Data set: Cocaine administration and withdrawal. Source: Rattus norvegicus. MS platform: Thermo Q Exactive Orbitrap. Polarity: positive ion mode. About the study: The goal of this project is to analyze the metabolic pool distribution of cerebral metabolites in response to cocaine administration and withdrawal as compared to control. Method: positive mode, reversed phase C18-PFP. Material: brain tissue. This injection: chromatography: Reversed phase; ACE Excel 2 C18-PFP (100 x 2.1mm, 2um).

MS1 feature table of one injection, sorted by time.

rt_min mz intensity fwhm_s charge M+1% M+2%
5.70 467.5 3.3e4 11 - - -
5.70 617.3 3.3e4 8 - - -
5.70 739.9 3.2e4 2 - - -
5.70 748.7 3.2e4 5 - - -
5.71 337.3 6.9e4 4 - - -
5.71 389.2 5.8e4 4 - - -
5.71 691.3 5.1e4 4 - - -
5.71 967.3 3.6e4 3 - - -
5.71 590.7 3.1e4 3 - - -
5.72 281.2 1.4e5 2 1 31 -
5.72 732.4 9.5e4 2 - - -
5.72 339.4 8.0e4 2 - - -
5.72 879.8 6.5e4 3 1 44 -
5.72 890.6 4.5e4 5 - - -
5.72 642.1 3.9e4 2 - - -
5.72 649.9 3.8e4 3 1 64 -
5.72 727.6 3.7e4 2 - - -
5.72 490.9 3.5e4 3 - - -
5.72 673.4 3.2e4 3 - - -
5.72 303.3 9.9e4 2 - - -
5.72 298.2 9.9e4 3 - - -
5.72 546.4 9.4e4 2 1 47 -
5.72 879.1 8.5e4 2 - - -
5.72 524.4 6.4e4 3 - - -
5.72 710.5 5.2e4 2 - - -
5.72 616.5 4.9e4 3 - - -
5.72 878.4 4.7e4 4 - - -
5.72 366.4 4.7e4 3 - - -
5.72 918.4 4.1e4 2 - - -
5.72 453.4 3.8e4 4 - - -
5.72 909.2 3.7e4 7 1 67 -
5.72 395.3 3.7e4 4 - - -
5.72 706.8 3.6e4 3 - - -
5.72 548.4 3.6e4 2 - - -
5.72 625.3 3.5e4 3 - - -
5.72 705.4 3.4e4 3 1 69 -
5.72 933.6 3.4e4 4 - - -
5.73 837.6 1.4e5 2 1 55 25
5.73 615.3 5.5e4 3 - - -
5.73 804.6 4.0e4 2 1 60 -
5.73 915.7 3.9e4 2 1 48 -
5.73 889.7 3.5e4 6 - - -
5.74 539.2 6.1e4 4 - - -
5.74 966.1 3.5e4 5 - - -
5.74 561.6 3.2e4 6 - - -
5.75 800.9 7.6e4 3 - - -
5.75 362.2 5.2e4 6 - - -
5.76 282.6 4.8e4 3 - - -
5.76 256.2 3.2e4 8 - - -
5.76 538.2 8.3e4 5 - - -
5.76 361.2 7.7e4 4 - - -
5.76 372.3 4.9e4 3 - - -
5.76 781.5 3.7e4 3 - - -
5.77 369.7 1.3e5 3 - - -
5.77 521.7 5.2e4 2 - - -
5.77 96.2 5.2e4 3 - - -
5.77 720.9 4.6e4 5 - - -
5.77 567.3 4.3e4 6 - - -
5.77 478.7 3.7e4 3 - - -
5.77 268.9 3.4e4 7 - - -
5.77 590.8 3.2e4 3 - - -
5.78 308.2 6.1e4 4 - - -
5.78 371.2 5.3e4 6 - - -
5.79 370.3 8.5e4 3 - - -
5.79 363.2 5.2e4 3 - - -
5.79 300.2 1.4e5 3 - - -
5.79 329.3 1.4e5 2 - - -
5.79 307.3 1.3e5 2 - - -
5.79 315.1 1.1e5 2 - - -
5.79 566.3 6.3e4 4 - - -
5.79 656.9 3.9e4 2 - - -
5.79 373.4 3.4e4 8 - - -
5.79 516.5 3.2e4 3 - - -
5.80 484.3 6.4e4 3 1 44 -
5.80 334.2 3.9e4 3 - - -
5.80 528.4 3.8e4 3 - - -
5.80 786.4 3.7e4 7 - - -
5.80 502.4 3.2e4 5 - - -
5.81 288.1 3.7e4 7 - - -
5.81 200.2 3.3e4 5 - - -
5.81 105.1 3.3e4 4 - - -
5.81 332.1 9.1e4 2 1 33 -
5.81 198.9 8.4e4 6 - - -
5.81 256.8 6.7e4 6 - - -
5.81 462.4 5.9e4 3 - - -
5.81 164.9 5.1e4 3 - - -
5.81 797.9 4.3e4 4 1 61 -
5.83 370.2 9.0e4 3 - - -
5.84 807.6 4.6e4 6 - - -
5.84 837.6 1.5e5 4 - - -
5.84 634.3 8.1e4 3 - - -
5.84 557.0 6.4e4 2 - - -
5.84 808.6 5.7e4 3 - - -
5.84 365.2 5.7e4 3 1 27 -
5.84 605.6 5.3e4 7 - - -
5.84 631.8 4.3e4 3 - - -
5.84 558.0 4.3e4 2 - - -
5.84 887.6 4.1e4 5 - - -
5.84 405.4 3.6e4 5 - - -
5.84 551.3 3.2e4 3 - - -
